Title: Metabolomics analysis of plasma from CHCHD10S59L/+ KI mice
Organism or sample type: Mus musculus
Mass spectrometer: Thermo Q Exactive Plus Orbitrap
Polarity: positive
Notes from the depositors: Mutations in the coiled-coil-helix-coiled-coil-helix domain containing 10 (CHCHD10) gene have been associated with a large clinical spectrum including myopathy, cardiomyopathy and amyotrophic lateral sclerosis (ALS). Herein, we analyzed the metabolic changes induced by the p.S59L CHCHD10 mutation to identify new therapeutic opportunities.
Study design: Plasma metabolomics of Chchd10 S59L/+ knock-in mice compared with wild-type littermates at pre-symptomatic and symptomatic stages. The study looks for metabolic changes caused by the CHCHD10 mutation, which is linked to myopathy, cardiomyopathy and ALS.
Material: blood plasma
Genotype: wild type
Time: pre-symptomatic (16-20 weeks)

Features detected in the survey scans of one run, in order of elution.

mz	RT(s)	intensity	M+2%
446.249	286	7.2e5	-
86.061	286	5.7e5	-
223.181	286	2.8e5	-
421.181	286	7.6e5	-
259.239	286	3.3e5	-
615.360	286	3.1e5	-
429.378	288	4.6e5	-
112.076	288	5.2e5	-
428.375	289	1.7e6	-
124.087	289	5.1e5	-
86.061	290	5.8e5	-
352.142	290	5.6e5	-
418.217	292	1.1e6	5
114.067	292	5.7e5	-
342.141	292	5.4e5	-
114.092	292	5.4e5	-
387.221	293	3.3e5	-
464.259	294	4.6e5	-
218.114	294	3.5e5	-
201.087	294	3.2e5	-
156.102	294	7.3e5	-
86.061	294	5.7e5	-
130.098	295	1.0e6	-
112.087	296	3.3e5	-
70.066	296	9.1e5	-
114.092	297	5.5e5	-
111.056	298	3.2e5	-
424.343	298	2.0e6	-
215.212	298	1.0e6	-
406.217	298	9.2e5	-
86.061	298	5.8e5	-
114.092	298	5.7e5	-
74.061	298	7.2e5	-
151.116	300	9.3e5	-
304.203	300	4.2e5	-
72.082	301	5.4e5	-
102.092	301	6.5e5	-
112.076	302	6.1e5	-
545.354	302	4.6e5	-
174.149	302	4.5e5	-
182.986	303	1.6e6	-
74.061	303	5.7e5	-
169.978	303	2.7e5	-
137.108	303	4.5e5	-
216.070	303	5.4e5	-
460.391	303	2.8e5	-
418.158	304	3.9e5	-
140.082	305	1.1e6	-
303.244	305	3.1e5	-
398.328	306	7.5e5	-
114.092	308	6.0e5	-
141.959	308	6.4e5	-
405.313	308	2.6e5	-
404.202	309	6.6e5	-
111.056	310	8.5e5	-
242.176	310	3.5e5	-
114.067	310	5.8e5	-
325.249	310	4.9e5	-
396.312	311	3.6e5	-
289.101	312	7.0e5	-
699.374	312	6.0e5	13
339.156	312	3.1e5	-
112.076	312	5.7e5	-
439.343	312	5.2e5	-
141.959	313	6.9e5	-
370.296	315	6.1e5	-
141.139	315	3.0e5	-
234.189	315	2.7e5	-
59.061	316	2.9e5	-
112.076	316	6.0e5	-
114.092	316	5.9e5	-
99.092	318	3.3e5	-
373.315	319	4.1e5	-
372.312	319	1.8e6	-
346.223	322	3.4e5	-
224.176	323	4.5e5	-
130.159	324	5.3e5	-
114.067	324	4.6e5	-
297.182	324	3.5e5	-
100.076	325	4.1e5	-
293.133	326	4.7e5	-
114.092	328	6.2e5	-
112.076	328	6.1e5	-
130.159	329	5.1e5	-
120.102	329	3.6e5	-
202.180	330	3.0e5	-
112.076	330	5.7e5	-
267.117	331	8.4e5	7
141.959	331	6.8e5	-
134.118	331	6.1e5	-
389.200	331	4.2e5	35
130.159	332	4.6e5	-
112.076	332	5.8e5	-
192.123	332	3.3e5	-
487.296	333	4.9e5	-
144.983	333	7.5e5	-
70.066	333	4.6e5	-
86.097	334	3.0e5	-
146.981	334	3.7e5	-
321.218	334	3.7e5	-
559.333	336	3.8e5	-
86.061	337	6.6e5	-
86.097	337	7.7e5	-
344.281	337	6.1e5	-
74.061	339	1.1e6	-
130.159	339	5.1e5	-
167.093	340	1.0e6	-
141.959	340	6.4e5	-
115.124	342	2.9e5	-
328.170	343	3.7e5	-
342.141	344	7.2e5	-
114.092	344	5.4e5	-
187.181	344	6.7e5	-
213.197	344	3.0e5	-
215.176	346	6.0e5	-
86.061	347	6.3e5	-
287.234	347	4.7e5	-
112.076	350	6.6e5	-
250.181	350	3.9e5	-
187.072	350	2.9e5	-
120.102	350	3.9e5	-
348.266	350	3.8e5	-
456.334	352	3.4e5	-
70.066	353	4.3e5	-
61.041	353	6.5e5	-
72.082	354	8.7e5	-
577.413	354	8.0e5	7
158.118	354	3.0e5	-
337.213	354	2.8e5	-
226.144	355	5.3e5	-
74.061	355	5.1e5	-
157.076	355	5.0e5	-
143.073	355	4.5e5	-
132.081	355	1.7e6	-
170.060	355	1.3e6	-
117.058	355	4.8e5	-
142.065	355	3.9e5	-
191.107	355	3.6e5	-
218.093	355	3.0e5	-
130.066	356	1.1e6	-
463.108	356	4.2e5	-
160.076	356	3.6e5	-
145.076	356	3.2e5	-
143.073	356	3.9e5	-
305.023	356	5.4e5	-
114.092	357	5.9e5	-
209.093	357	1.3e6	-
192.065	357	5.0e5	-
94.066	357	2.7e5	-
61.041	357	6.1e5	-
323.234	357	3.4e5	-
227.080	358	7.7e5	-
316.249	358	6.7e5	-
364.122	358	3.2e5	-
86.061	358	6.4e5	-
132.102	358	1.9e6	-
248.126	358	9.1e5	-
112.076	358	5.4e5	-
74.061	358	4.7e5	-
385.037	359	5.7e5	-
375.211	359	4.8e5	-
375.138	359	4.8e5	-
72.082	360	1.1e6	-
61.041	360	5.6e5	-
173.079	361	5.3e5	-
215.126	361	2.8e5	-
267.117	363	3.5e5	-
60.045	363	3.0e5	-
281.905	364	2.8e5	-
90.968	364	2.8e5	-
156.063	364	2.7e5	-
170.079	364	9.5e5	-
500.907	364	5.3e5	-
61.041	364	5.0e5	-
132.004	365	8.9e5	-
568.895	365	5.1e5	-
72.082	365	5.0e5	-
804.848	365	1.6e6	-
432.919	365	8.1e5	-
737.362	365	3.8e5	-
805.350	365	3.7e5	-
352.185	365	2.9e5	-
60.045	365	2.8e5	-
352.899	365	3.2e5	-
446.248	365	2.9e5	-
83.061	365	1.2e6	-
736.860	365	1.1e6	-
771.356	365	3.9e5	-
261.132	365	3.0e5	-
431.918	366	2.1e6	-
703.870	366	7.8e5	-
230.064	366	6.7e5	-
636.883	366	4.5e5	-
245.075	366	3.4e5	-
624.849	366	2.7e5	-
74.097	366	6.5e5	-
228.085	366	4.3e5	-
420.886	366	4.2e5	-
488.874	366	3.5e5	-
668.872	366	2.8e5	-
61.041	368	5.7e5	-
216.923	368	9.1e5	-
211.070	368	3.4e5	-
556.861	368	2.8e5	-
218.920	368	3.3e5	-
61.041	368	5.2e5	-
347.231	369	3.4e5	-
302.197	369	6.9e5	-
86.061	369	5.5e5	-
217.105	369	5.0e5	-
61.041	371	5.7e5	-
74.097	371	1.3e6	-
72.082	371	9.3e5	-
86.061	371	5.6e5	-
114.092	371	4.8e5	-
559.333	371	2.2e6	5
319.151	372	5.6e5	-
80.949	372	9.6e5	-
364.122	372	7.4e5	-
82.946	372	3.1e5	-
332.040	373	3.7e5	-
270.065	374	1.3e6	6
310.058	374	6.5e5	-
173.056	374	3.9e5	-
61.041	374	5.5e5	-
176.119	374	4.9e5	-
220.109	374	6.1e5	-
123.056	374	8.8e5	-
583.326	374	2.9e5	-
288.076	375	5.4e5	-
288.038	375	3.6e5	-
266.056	375	8.7e5	6
112.076	375	5.4e5	-
132.102	375	1.7e6	-
72.082	375	6.8e5	-
549.989	376	4.3e5	-
248.126	376	3.8e5	-
482.001	376	4.0e5	-
347.029	376	2.8e5	-
288.218	377	1.3e6	-
149.060	377	8.7e5	-
107.050	377	3.1e5	-
577.413	377	8.4e5	-
465.100	377	8.3e5	-
397.112	377	6.2e5	-
278.038	377	4.0e5	-
141.959	377	3.9e5	-
118.066	377	1.4e6	15
131.050	377	6.3e5	-
190.087	377	4.4e5	-
414.014	377	3.3e5	-
102.047	377	3.3e5	-
289.101	378	8.5e5	6
60.045	378	5.1e5	-
255.207	378	3.2e5	-
366.313	378	4.7e5	-
362.243	378	4.2e5	-
173.165	379	7.0e5	-
295.202	379	5.2e5	-
348.266	379	5.1e5	-
222.149	379	4.7e5	-
317.184	379	3.7e5	-
489.381	379	2.9e5	-
112.076	379	5.7e5	-
194.118	379	4.3e5	-
239.174	379	3.5e5	-
158.118	379	2.8e5	-
545.317	379	1.3e6	-
321.137	379	4.7e5	34
61.041	380	7.3e5	-
141.959	380	5.4e5	-
167.118	380	3.5e5	-
123.100	380	3.3e5	-
192.139	380	2.7e5	-
182.986	380	1.2e6	-
113.071	380	7.9e5	-
158.154	380	3.8e5	-
84.082	380	3.3e5	-
129.103	381	6.4e5	-
86.061	381	6.3e5	-
85.065	381	5.2e5	-
62.061	381	4.7e5	-
250.181	381	4.4e5	-
479.303	381	3.0e5	-
184.170	381	3.0e5	-
123.117	381	2.7e5	-
114.092	381	6.3e5	-
70.066	381	4.4e5	-
74.061	381	6.0e5	-
120.102	381	4.4e5	-
146.981	381	3.7e5	-
124.087	381	4.4e5	-
172.170	382	3.0e5	-
130.159	382	3.7e5	-
132.066	382	2.9e5	-
223.989	382	2.6e5	-
223.142	382	1.7e6	-
136.112	382	6.0e5	-
176.129	382	4.5e5	-
201.160	382	4.4e5	-
304.895	383	2.6e5	-
112.076	383	5.2e5	-
158.964	385	4.9e5	-
140.071	385	3.1e5	-
618.440	386	5.7e5	8
543.428	386	1.3e6	6
86.061	386	6.0e5	-
114.092	387	5.0e5	-
144.983	387	6.4e5	-
74.097	387	1.3e6	-
59.061	387	3.7e5	-
301.213	388	3.3e5	-
114.092	388	4.9e5	-
586.344	388	2.9e5	-
408.323	389	5.0e5	-
337.261	389	3.1e5	-
83.061	390	1.3e6	-
72.082	390	8.0e5	-
150.078	390	3.6e5	-
158.964	390	2.9e5	-
246.207	390	1.8e6	-
307.122	390	1.6e6	31
114.092	390	4.8e5	-
352.297	391	4.3e5	-
70.066	391	3.4e5	-
74.061	391	4.5e5	-
80.949	391	3.5e5	-
545.444	392	8.9e5	8
225.158	392	7.9e5	-
492.252	392	2.8e5	-
203.176	393	1.0e6	-
115.087	393	6.5e5	-
87.092	393	4.8e5	-
86.061	393	5.9e5	-
112.076	393	5.4e5	-
336.263	394	4.5e5	-
314.281	394	1.5e6	-
312.042	394	4.8e5	-
274.202	394	3.6e5	-
177.070	394	2.6e5	-
61.041	395	5.5e5	-
618.440	395	4.5e5	-
87.101	395	1.9e6	-
254.009	395	3.4e5	-
74.061	396	3.5e5	-
273.218	396	4.3e5	-
579.429	396	6.4e5	-
246.207	397	1.9e6	-
543.428	397	3.8e5	-
80.949	397	3.4e5	-
74.061	399	3.9e5	-
116.108	399	1.8e6	-
545.444	399	5.9e5	-
172.095	400	6.4e5	-
112.076	401	5.5e5	-
74.061	401	4.0e5	-
338.245	401	7.1e5	-
61.041	401	5.3e5	-
347.232	401	2.7e5	-
60.045	401	3.4e5	-
72.082	402	9.6e5	-
86.061	402	6.0e5	-
421.341	402	4.0e5	-
399.360	402	2.9e5	-
226.046	403	1.3e6	-
274.202	403	3.6e5	-
119.050	403	1.3e6	-
147.044	403	8.4e5	-
118.066	403	3.8e5	-
95.050	403	3.3e5	-
123.045	403	1.6e6	-
61.041	403	4.9e5	-
242.020	404	8.3e5	8
132.066	404	2.7e5	-
579.429	404	5.2e5	9
818.610	404	3.6e5	16
425.917	406	3.5e5	29
123.928	406	6.5e5	-
61.041	407	4.1e5	-
83.061	407	6.3e5	-
112.896	407	7.6e5	-
109.917	408	2.9e5	-
291.851	408	2.1e6	-
208.014	408	1.5e6	15
210.883	409	9.9e5	-
126.921	409	5.8e5	-
378.806	409	2.7e5	-
376.808	409	1.8e6	-
462.767	409	1.2e6	12
798.615	409	7.5e5	-
548.727	409	2.7e5	-
546.729	409	2.0e6	-
188.069	409	5.4e5	-
61.041	409	4.2e5	-
112.896	409	1.0e6	-
216.064	409	7.2e5	-
83.061	409	6.4e5	-
714.653	409	6.4e5	-
79.991	409	3.8e5	-
627.698	410	4.1e5	-
